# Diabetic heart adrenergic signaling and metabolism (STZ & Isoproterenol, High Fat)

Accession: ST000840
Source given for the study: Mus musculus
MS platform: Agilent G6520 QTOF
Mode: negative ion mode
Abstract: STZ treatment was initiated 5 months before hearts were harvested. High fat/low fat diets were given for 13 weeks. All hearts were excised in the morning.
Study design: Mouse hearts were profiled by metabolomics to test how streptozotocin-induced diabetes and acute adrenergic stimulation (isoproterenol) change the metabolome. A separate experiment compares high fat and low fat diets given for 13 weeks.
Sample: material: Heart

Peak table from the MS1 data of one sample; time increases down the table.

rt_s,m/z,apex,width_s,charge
1288,290.888,1.3e3,17,-
1288,137.927,7.9e2,49,-
1288,339.015,7.3e2,27,-
1288,459.281,7.2e2,9,-
1289,408.264,1.3e3,9,-
1290,345.072,7.6e2,16,-
1291,448.254,8.3e2,12,-
1291,146.018,7.5e2,25,-
1291,367.868,6.7e2,27,-
1292,473.251,1.1e3,14,-
1293,365.874,9.8e2,10,-
1293,380.882,8.7e2,14,-
1295,505.247,8.0e2,17,-
1295,116.920,8.0e2,7,-
1295,195.020,7.5e2,27,-
1296,208.058,8.6e2,71,-
1296,327.003,7.9e2,17,-
1296,490.269,7.5e2,38,-
1297,350.840,9.3e2,39,-
1297,318.132,8.3e2,21,-
1298,691.945,9.7e2,169,-
1298,476.301,8.3e2,17,-
1299,316.867,7.7e2,67,-
1300,364.220,8.1e2,47,-
1300,270.920,6.7e2,8,-
1301,314.891,1.2e3,12,-
1301,459.285,9.1e2,23,-
1302,473.259,1.2e3,4,-
1302,195.895,9.8e2,9,-
1303,276.918,9.4e2,17,-
1303,398.844,8.8e2,15,-
1303,1009.972,8.7e2,7,-
1303,380.886,8.4e2,38,-
1303,500.815,7.4e2,35,-
1303,283.249,6.8e2,49,-
1304,442.843,1.2e3,16,-
1304,270.882,9.1e2,7,-
1305,491.238,1.0e3,8,-
1305,395.849,8.6e2,14,-
1305,375.168,6.8e2,6,-
1306,290.891,1.3e3,23,-
1306,235.911,9.4e2,27,-
1307,444.222,8.2e2,11,-
1308,473.254,1.0e3,52,-
1308,504.269,8.3e2,31,-
1308,448.251,7.9e2,25,-
1309,318.869,1.1e3,66,-
1309,273.867,7.9e2,20,-
1310,488.259,1.1e3,13,-
1310,475.270,8.4e2,42,-
1311,141.006,1.1e3,31,-
1312,450.292,8.8e2,12,-
1312,192.057,7.1e2,60,-
1312,275.088,6.9e2,9,-
1313,491.242,9.2e2,23,-
1313,504.282,7.5e2,12,-
1314,361.171,8.5e2,24,-
1315,505.254,8.7e2,15,-
1315,465.229,7.5e2,7,-
1315,635.331,7.1e2,24,-
1315,404.214,6.7e2,32,-
1316,255.218,9.1e2,62,-
1317,275.091,8.7e2,12,-
1318,195.896,9.8e2,27,-
1318,476.313,8.6e2,10,-
1320,254.945,7.5e2,15,-
1320,235.100,7.0e2,5,-
1320,283.247,6.8e2,43,-
1321,459.283,9.6e2,54,-
1321,432.243,9.3e2,126,-
1321,515.261,7.3e2,13,-
1322,253.006,8.2e2,54,-
1324,177.026,7.7e2,9,-
1324,372.845,6.7e2,37,-
1325,477.251,9.2e2,13,-
1325,332.899,7.7e2,23,-
1325,285.032,7.1e2,17,-
1327,176.907,1.0e3,8,-
1327,176.970,7.5e2,8,-
1327,534.785,6.7e2,53,-
1328,515.252,6.8e2,4,-
1329,462.253,1.0e3,9,-
1330,488.260,9.8e2,26,-
1331,216.902,8.5e2,76,-
1332,173.065,9.4e2,201,-
1332,176.968,7.2e2,32,-
1334,477.245,1.1e3,25,-
1334,254.943,8.5e2,9,-
1335,380.882,1.0e3,33,-
1335,408.259,9.4e2,23,-
1335,297.807,8.5e2,6,-
1337,176.913,9.9e2,17,-
1337,211.915,6.9e2,12,-
1337,991.908,6.9e2,48,-
1338,235.906,9.0e2,8,-
1338,578.787,7.1e2,31,-
1339,515.257,7.3e2,19,-
1340,395.848,9.8e2,36,-
1340,416.249,9.5e2,62,-
1341,325.001,9.6e2,20,-
1342,195.899,7.6e2,12,-
1343,475.819,7.2e2,66,-
1344,1121.975,8.9e2,294,-
1345,534.781,8.1e2,9,-
1345,198.892,6.7e2,26,-
1346,273.867,8.7e2,33,-
1346,215.900,7.8e2,69,-
1346,1009.969,7.5e2,16,-
1346,235.096,6.8e2,16,-
1347,318.867,1.0e3,8,-
1347,380.881,8.2e2,9,-
1347,500.816,7.4e2,38,-
1348,435.261,1.2e3,71,-
1349,332.896,7.9e2,29,-
1350,120.029,6.7e2,18,-
1351,450.289,6.8e2,27,-
1353,462.247,9.4e2,24,-
1353,195.021,7.0e2,32,-
1354,276.918,1.0e3,38,-
1354,198.894,8.1e2,8,-
1355,691.949,8.1e2,10,-
1356,211.919,8.7e2,56,-
1357,176.968,8.3e2,9,-
1358,146.018,7.3e2,24,-
1358,448.252,6.8e2,5,-
1359,208.058,8.0e2,26,-
1360,253.008,7.6e2,7,-
1361,325.002,7.7e2,11,-
1362,176.912,1.2e3,13,-
1362,442.850,9.7e2,20,-
1363,408.259,9.2e2,10,-
1363,504.272,7.7e2,35,-
1363,501.239,7.7e2,8,-
1365,447.254,1.2e3,85,-
1365,488.261,8.8e2,12,-
1365,316.867,8.8e2,10,-
1366,365.870,1.1e3,28,-
1366,473.261,1.1e3,23,-
1366,273.869,8.8e2,61,-
1367,216.901,7.2e2,10,-
1368,120.028,7.6e2,31,-
1371,1009.966,8.2e2,84,-
1372,473.253,1.0e3,10,-
1372,477.252,7.8e2,22,-
1373,253.007,1.0e3,25,-
1373,488.261,7.4e2,12,-
1373,515.254,6.8e2,12,-
1374,268.886,1.1e3,66,-
1374,235.910,8.4e2,57,-
1375,441.852,8.2e2,37,-
1375,316.869,6.8e2,6,-
1376,176.969,9.3e2,12,-
1376,177.029,7.9e2,17,-
1376,501.242,7.7e2,61,-
1377,463.248,1.1e3,121,-
1377,462.253,8.2e2,23,-
1379,350.842,1.2e3,118,-
1381,404.213,7.8e2,18,-
1383,358.863,8.4e2,79,-
1383,435.255,8.1e2,14,-
1384,442.846,1.2e3,84,-
1384,254.946,8.5e2,20,-
1384,188.930,6.8e2,13,-
1385,212.915,7.6e2,34,-
1385,408.257,7.4e2,6,-
1385,462.254,7.4e2,8,-
1387,477.245,8.8e2,25,-
1387,208.059,8.6e2,41,-
1387,491.242,8.4e2,10,-
1387,316.869,8.0e2,5,-
1388,176.915,1.0e3,11,-
1388,116.920,8.0e2,15,-
1389,390.237,8.6e2,10,-
1389,146.019,7.7e2,23,-
1390,488.255,8.1e2,24,-
1392,1040.004,7.1e2,15,-
1395,134.887,8.3e2,28,-
1395,212.919,8.3e2,24,-
1397,290.885,9.3e2,7,-
1398,442.843,9.0e2,13,-
1398,390.232,8.9e2,28,-
1399,313.892,1.1e3,97,-
1399,116.920,8.0e2,8,-
1399,318.130,7.1e2,21,-
1400,235.909,9.4e2,68,-
1401,276.915,1.1e3,15,-
1401,216.904,7.7e2,46,-
1402,318.870,1.3e3,67,-
1402,462.253,6.9e2,25,-
1403,138.930,1.2e3,209,-
1403,254.945,9.5e2,28,-
1403,500.817,8.8e2,74,-
1404,215.901,6.7e2,7,-
1405,176.967,9.6e2,24,-
1406,475.822,8.3e2,36,-
1408,332.895,8.5e2,22,-
1408,253.003,7.6e2,11,-
1411,134.885,9.6e2,17,-
1411,435.259,8.2e2,25,-
1412,283.248,6.8e2,127,-
